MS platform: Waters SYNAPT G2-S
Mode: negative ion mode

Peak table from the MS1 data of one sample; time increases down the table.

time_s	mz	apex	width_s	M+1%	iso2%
703	396.145	1.2e2	6	-	-
703	423.985	1.1e2	17	-	-
705	417.184	2.6e2	19	-	-
705	159.066	1.7e2	12	-	-
705	196.062	1.5e2	20	-	-
705	159.031	1.4e2	7	-	-
705	279.234	1.4e2	9	-	-
706	313.164	7.1e2	17	-	-
706	135.971	3.4e2	12	-	-
706	320.935	3.3e2	14	-	-
706	320.035	1.8e2	22	-	-
706	269.044	1.7e2	28	-	-
706	195.039	1.6e2	37	-	-
707	200.997	2.1e2	9	-	-
707	144.031	1.2e2	14	-	-
707	100.925	1.0e2	8	-	-
707	295.173	1.0e2	7	-	-
708	152.938	2.4e2	13	-	-
708	244.975	1.8e2	9	-	-
708	186.078	1.7e2	14	-	-
708	255.232	1.6e2	16	-	-
708	198.944	1.5e2	13	-	-
708	161.046	1.5e2	13	-	-
708	395.131	1.4e2	21	-	-
708	422.185	8.3e1	8	-	-
709	120.056	4.7e2	16	-	-
709	411.243	3.1e2	14	-	-
709	230.996	2.2e2	14	-	-
709	161.084	1.6e2	12	-	-
709	776.551	1.4e2	13	-	-
709	129.976	1.3e2	10	-	-
709	803.560	1.1e2	14	-	-
709	199.073	1.1e2	11	-	-
710	405.191	4.0e2	6	-	-
710	117.021	1.5e2	19	-	-
710	120.019	1.4e2	28	-	-
711	143.037	2.6e2	14	-	-
711	599.321	1.1e2	12	-	-
712	307.195	9.8e2	14	27	-
712	179.035	1.8e2	14	-	-
712	209.080	1.4e2	9	-	-
712	158.082	1.2e2	9	-	-
712	213.011	1.1e2	12	-	-
712	880.615	9.3e1	7	-	-
713	415.225	7.9e2	48	-	-
713	130.040	6.1e2	21	-	-
713	441.255	2.1e2	13	-	-
713	118.040	1.8e2	14	-	-
713	341.141	1.7e2	37	-	-
713	200.857	1.5e2	12	-	-
713	333.007	1.4e2	11	-	-
714	174.078	2.9e2	20	-	-
714	379.151	2.1e2	10	-	-
714	335.189	1.7e2	7	-	-
714	136.892	1.6e2	34	-	-
714	209.029	1.4e2	18	-	-
716	837.586	4.0e2	24	-	-
716	208.991	1.1e2	8	-	-
717	100.934	3.7e2	13	-	-
717	239.066	9.9e1	8	-	-
718	327.126	1.9e2	51	-	-
718	180.955	1.3e2	7	-	-
718	265.902	7.7e1	7	-	-
719	153.019	2.1e2	24	-	-
719	117.928	2.0e2	28	-	-
719	335.224	1.6e2	10	-	-
719	171.065	1.1e2	8	-	-
720	152.940	2.1e2	6	-	-
720	341.141	1.4e2	28	-	-
720	121.051	1.3e2	14	-	-
720	197.057	9.5e1	9	-	-
720	135.045	8.9e1	7	-	-
721	224.962	1.6e2	12	-	-
721	206.969	1.5e2	8	-	-
721	163.062	1.2e2	10	-	-
722	187.097	2.6e2	4	-	-
722	838.586	1.8e2	24	-	-
722	107.036	1.7e2	14	-	-
722	144.044	1.4e2	9	-	-
722	149.083	9.9e1	9	-	-
723	160.018	2.2e2	26	-	-
723	158.080	1.7e2	4	-	-
724	151.931	7.2e1	8	-	-
725	215.001	2.0e2	23	-	-
727	228.981	2.5e2	13	-	-
727	204.980	2.3e2	23	-	-
727	340.203	1.0e2	9	-	-
728	312.174	2.7e2	11	-	-
728	837.589	2.7e2	22	-	-
728	353.139	1.5e2	15	-	-
728	234.973	1.5e2	18	-	-
728	449.218	1.3e2	7	-	-
729	306.919	2.0e2	34	-	-
729	316.949	1.9e2	25	-	-
729	171.957	1.8e2	9	-	-
729	109.040	1.2e2	7	-	-
730	393.172	6.1e2	18	-	-
730	336.910	2.3e2	8	-	-
730	129.975	1.6e2	29	-	-
730	499.292	1.4e2	9	-	-
730	332.922	1.3e2	24	-	-
730	150.068	9.8e1	8	-	-
730	166.984	8.6e1	10	-	-
731	431.196	2.5e2	16	-	-
731	235.101	1.5e2	26	-	-
731	248.973	1.4e2	14	-	-
731	384.191	1.3e2	13	-	-
732	337.204	5.4e2	19	-	-
732	391.224	2.4e2	82	-	-
732	180.972	2.3e2	20	-	-
732	209.078	2.0e2	30	-	-
732	382.232	2.0e2	12	-	-
732	349.002	1.8e2	24	-	-
732	310.176	1.7e2	12	-	-
732	187.006	1.4e2	15	-	-
732	283.986	1.4e2	19	-	-
732	141.020	1.3e2	19	-	-
733	922.615	3.2e2	8	45	-
733	328.182	2.3e2	9	-	-
733	322.892	9.4e1	7	-	-
734	183.012	3.2e2	12	-	-
734	171.067	1.7e2	12	-	-
734	168.031	1.5e2	15	-	-
734	264.935	1.4e2	19	-	-
734	196.063	1.2e2	8	-	-
734	295.174	8.8e1	12	-	-
735	279.163	2.5e2	17	-	-
735	382.238	1.8e2	9	-	-
735	447.175	1.8e2	9	-	-
735	193.087	1.6e2	19	-	-
735	595.290	1.5e2	17	-	-
735	136.891	1.4e2	17	-	-
736	200.986	6.3e2	17	-	-
736	230.996	2.0e2	19	-	-
736	394.177	1.9e2	10	-	-
736	409.146	1.8e2	20	-	-
736	160.063	1.7e2	33	-	-
736	118.924	1.4e2	26	-	-
736	379.162	1.2e2	8	-	-
736	204.028	1.1e2	11	-	-
738	213.014	2.2e2	15	-	-
738	426.263	2.1e2	12	-	-
738	312.171	1.9e2	51	-	-
738	389.200	1.8e2	8	-	-
738	148.062	1.1e2	11	-	-
739	762.572	5.2e2	3	-	-
739	183.005	2.0e2	8	-	-
739	255.230	1.2e2	10	-	-
740	351.221	4.1e2	9	-	-
740	187.097	3.0e2	30	-	-
740	682.536	1.5e2	7	-	-
740	231.015	1.4e2	11	-	-
740	269.043	1.4e2	13	-	-
740	333.006	1.2e2	22	-	-
740	609.557	1.0e2	7	-	-
741	327.189	4.5e2	6	-	-
741	218.998	4.4e2	20	-	-
741	431.202	1.9e2	8	-	-
742	425.257	1.4e3	9	-	-
742	381.228	2.8e2	6	-	-
742	297.155	1.9e2	12	-	-
742	257.026	1.6e2	11	-	-
742	441.254	1.4e2	12	-	-
743	439.961	2.0e2	6	-	-
743	307.196	1.8e2	15	-	-
743	484.276	1.7e2	18	-	-
743	424.978	1.6e2	9	-	-
743	186.114	1.3e2	8	-	-
743	190.042	1.2e2	6	-	-
743	370.950	1.0e2	10	-	-
744	337.206	4.4e2	18	-	-
744	209.030	1.6e2	29	-	-
744	433.237	1.3e2	13	-	-
745	335.227	1.8e2	54	-	-
745	147.031	9.2e1	8	-	-
746	327.183	4.0e2	9	-	-
746	248.960	3.3e2	37	-	-
746	906.619	3.0e2	5	-	-
746	393.168	2.1e2	12	-	-
746	286.987	1.6e2	62	-	-
746	252.043	1.5e2	6	-	-
746	159.030	1.1e2	13	-	-
747	425.364	8.5e2	5	-	-
747	907.611	2.2e2	6	-	-
747	165.999	1.5e2	10	-	-
747	394.174	1.3e2	6	-	-
747	379.157	1.2e2	10	-	-
748	770.514	3.2e2	18	67	-
748	165.979	3.2e2	15	-	-
748	259.994	2.6e2	15	-	-
748	270.932	1.8e2	31	-	-
748	214.477	1.4e2	17	-	-
748	146.036	1.4e2	18	-	-
748	184.098	1.4e2	9	-	-
750	358.999	1.6e2	29	-	-
750	136.051	1.5e2	18	-	-
750	377.241	1.0e2	9	-	-
750	218.013	1.0e2	10	-	-
751	349.205	3.8e2	13	-	-
751	337.040	1.9e2	10	-	-
